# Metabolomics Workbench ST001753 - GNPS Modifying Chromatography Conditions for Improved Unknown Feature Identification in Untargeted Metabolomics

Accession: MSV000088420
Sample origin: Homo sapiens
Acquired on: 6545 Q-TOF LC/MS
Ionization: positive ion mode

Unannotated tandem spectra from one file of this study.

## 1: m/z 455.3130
89.0594	8
171.0042	6
172.9754	8
176.8793	9
221.1097	13
221.1815	1
238.0308	4
270.2418	9
315.1282	3
315.1598	4
315.7677	1
325.1333	10
329.1659	8
340.1095	5
351.2502	5
364.7938	3
410.7939	2
414.8045	4
417.8280	6
419.2083	4
424.9441	1
455.3133	100

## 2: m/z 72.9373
41.0375	4
42.0332	3
43.0182	11
45.0340	32
45.0519	7
54.1631	3
55.9348	31
57.0320	4
72.9369	100

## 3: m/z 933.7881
81.0704	2
115.0836	10
121.1002	6
226.9502	14
321.2050	2
430.9086	4
437.1889	1
568.8415	1
594.7716	3
594.8205	4
649.5019	5
649.5498	1
654.7927	5
664.5353	1
732.5649	3
733.5746	3
743.2705	6
833.9942	4
866.7148	2
866.7471	1
913.1915	1
933.7856	100

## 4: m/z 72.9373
41.0388	15
42.0343	15
43.0173	18
43.0282	7
44.0137	16
44.0495	32
45.0340	100
55.3553	2
55.9343	72
56.0480	8
56.1863	3
57.0340	2
72.9373	36

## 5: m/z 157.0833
50.9525	11
52.9481	32
55.0534	13
67.9343	40
69.0700	62
73.0371	27
83.9291	73
84.9370	38
92.9687	100
93.0146	2
94.9392	25
96.9386	89
98.9382	36
100.9369	9
101.0520	10
128.0617	42
142.0804	32

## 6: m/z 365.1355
90.9767	16
92.9802	5
126.9419	10
158.9619	16
170.9562	11
179.1270	15
188.1541	2
220.9308	3
229.1127	14
243.0988	12
263.0017	11
270.8751	4
274.7871	2
275.7919	6
276.9655	12
319.2641	6
365.1353	100

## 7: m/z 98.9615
44.0501	51
69.0461	41
70.9402	59
80.9731	100

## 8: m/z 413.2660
99.9877	3
117.0512	5
171.0013	13
189.0157	21
195.0190	4
201.8562	3
273.8846	4
276.9743	6
278.8089	8
286.0669	3
293.8774	7
301.1380	25
307.8176	7
337.8260	10
339.8092	14
354.1335	1
367.8032	9
413.2682	100

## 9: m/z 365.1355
90.9767	15
126.0538	8
203.0495	9
243.0937	4
270.8694	6
307.2724	6
319.2333	4
324.0177	6
332.2865	1
332.9954	8
333.0666	1
333.2340	14
347.2597	3
365.1360	100

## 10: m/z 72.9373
41.0382	4
42.0364	2
43.0175	8
44.0497	10
44.9796	5
45.0341	100
45.1291	2
46.0664	7
55.9347	51
57.0587	9
58.0640	4
72.9366	46

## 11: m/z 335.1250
46.0660	15
62.9813	26
109.0997	6
149.0239	38
149.0613	2
174.0470	3
219.1760	17
239.1049	9
263.1588	4
289.1454	2
335.1250	100

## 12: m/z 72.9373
41.0388	39
43.0188	15
43.0525	8
44.0143	3
45.0338	88
45.0532	14
45.0699	2
45.3308	4
55.9349	87
57.0584	13
72.9372	100

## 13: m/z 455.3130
119.0823	3
188.0412	7
188.0676	1
202.9730	4
236.9058	7
251.1244	3
276.0276	1
277.9515	4
290.7854	2
292.8016	2
306.9316	1
319.7868	5
320.1171	2
352.1626	4
364.7865	7
373.8706	3
386.9825	2
393.8071	1
401.3719	1
423.0621	11
437.8794	1
455.3087	100

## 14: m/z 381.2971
43.0559	11
64.9775	48
83.0483	31
89.0600	90
89.0993	4
122.0660	38
140.0683	11
144.0434	51
144.0677	8
187.1075	30
231.0252	4
249.1095	35
269.8747	37
281.8766	6
313.1848	3
320.7001	5
322.8639	44
322.9147	4
349.1029	19
381.2993	100

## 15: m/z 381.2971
73.0386	36
89.0591	20
123.0759	1
131.0289	11
158.9601	9
158.9733	3
240.1228	38
240.1680	2
283.1330	27
308.8180	20
349.2074	30
381.2942	100

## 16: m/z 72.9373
41.0384	18
43.0173	5
44.0497	62
44.9974	20
45.0339	100
47.4249	3
55.9347	99
57.2022	3
58.0631	4
71.0713	17
72.9371	92

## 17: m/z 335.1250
46.0662	10
68.9965	22
90.9745	11
90.9908	3
211.8944	2
258.9870	10
277.2140	4
335.1222	100

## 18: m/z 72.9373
41.0387	21
42.0340	18
43.0170	2
43.0555	9
44.0506	43
45.0352	46
45.0642	2
45.4967	1
55.0555	6
55.9348	56
55.9579	2
57.0578	16
58.9383	1
70.0649	1
72.9369	100

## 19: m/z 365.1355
58.0729	1
64.9774	5
74.0948	14
110.9676	7
111.1149	5
185.0382	12
185.1561	2
203.0541	4
243.0931	3
244.2458	1
319.7824	14
365.1319	100

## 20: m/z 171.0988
41.0395	73
52.9473	32
72.9370	100
79.0528	40
93.9726	35
94.9772	39
96.9381	9
97.9356	93
97.9857	2
139.9900	17

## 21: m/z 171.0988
55.0169	13
57.0342	39
57.9347	32
67.9575	17
73.0372	13
89.0699	32
94.9672	20
96.9369	12
97.9367	100
98.9603	37
115.0526	21
115.1209	18
125.8898	26

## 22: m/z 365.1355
73.0277	5
90.9773	29
91.0217	1
126.0502	4
227.8571	5
243.0963	11
275.7970	1
319.7893	16
319.8538	1
320.8743	2
333.2000	2
347.2019	7
365.1354	100

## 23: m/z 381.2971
71.0855	37
73.0404	17
90.9741	6
117.9875	10
151.1446	15
273.2560	16
305.0789	17
320.9425	10
349.1970	8
351.2263	34
381.3002	100

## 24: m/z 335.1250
71.0837	14
90.9758	63
119.9504	5
163.1175	4
172.8566	11
188.9134	7
219.1756	39
227.9829	8
239.1063	25
239.1641	2
252.8696	17
275.1732	9
303.1330	50
331.2414	2
335.1277	100

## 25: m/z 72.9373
41.0394	33
44.0500	25
44.3935	3
45.0339	100
55.9348	56
56.0496	26
57.0342	9
70.0636	11
72.9373	87

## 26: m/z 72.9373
42.0335	7
43.0179	20
43.0535	2
44.0495	20
44.9966	13
45.0336	100
45.0589	3
55.0533	9
55.9345	56
71.0479	9
72.9373	100

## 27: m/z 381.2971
46.0639	19
71.0854	38
90.9764	26
91.0058	1
126.0500	16
158.9573	7
176.9206	12
203.9079	13
213.0387	4
240.0851	20
240.1279	1
242.0880	5
247.7982	16
284.8768	19
284.9309	1
295.0361	5
333.0461	9
381.2955	100

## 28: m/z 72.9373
41.0385	21
42.0344	27
44.0125	21
44.0501	33
44.3124	5
44.5425	11
45.0339	81
45.0540	20
55.9348	100
57.0570	30
66.2906	5
70.0636	13
72.9370	100

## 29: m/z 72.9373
41.0381	30
42.0339	10
43.0170	5
44.0131	24
44.0497	24
44.4851	3
45.0342	72
55.9343	100
72.9365	70

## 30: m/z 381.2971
74.0955	26
109.0637	64
151.1518	7
208.0998	15
237.8972	24
237.9660	10
256.9958	29
317.2057	34
332.1086	32
340.7431	9
349.1894	19
349.2759	10
350.1561	17
377.7256	25
381.2934	100
